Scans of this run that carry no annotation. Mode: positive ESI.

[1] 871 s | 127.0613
57.046	100
89.939	6
91.087	5
127.062	90

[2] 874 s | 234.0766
50.238	4
54.507	4
54.583	4
84.416	5
94.763	5
112.074	33
116.574	5
144.993	100
234.077	48

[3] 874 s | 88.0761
68.050	1
70.066	34
72.045	5
72.082	15
88.076	100

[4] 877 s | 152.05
52.999	3
58.066	41
59.074	53
83.012	3
89.080	4
118.075	4
152.048	100

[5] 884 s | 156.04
66.906	3
74.097	25
82.901	3
130.064	14
148.153	3
156.043	100

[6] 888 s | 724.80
136.941	100
234.918	41
332.894	16
528.851	3

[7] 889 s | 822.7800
134.001	2
136.940	100
208.201	2
234.918	52
332.893	18

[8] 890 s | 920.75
136.940	100
234.918	78
327.966	4
332.893	28
748.591	4

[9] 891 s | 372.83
136.940	16
176.876	100
234.917	14

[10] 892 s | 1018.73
136.941	77
234.918	100
282.158	2
332.894	39
430.871	3
528.850	3
626.821	3

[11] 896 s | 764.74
88.949	3
96.126	3
136.941	27
176.876	100
234.917	18
332.898	5
346.668	4
372.829	5
473.812	3
536.087	4
645.592	4

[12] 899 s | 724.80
136.941	100
234.918	48
332.894	17
528.849	2

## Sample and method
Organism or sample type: Geodermatophilaceae_bacterium
Acquired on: Q Exactive
Preparation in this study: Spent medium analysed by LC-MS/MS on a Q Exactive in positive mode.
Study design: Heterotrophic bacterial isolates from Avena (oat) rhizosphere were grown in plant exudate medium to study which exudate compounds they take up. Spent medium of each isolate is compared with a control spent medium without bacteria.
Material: spent medium
Strain: URHA0031
Treatment: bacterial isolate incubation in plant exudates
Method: Q Exactive, positive mode, LC-MS/MS
Data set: Avena isolates exudates uptake
Keywords: Avena, isolates, exudates, uptake
Accession: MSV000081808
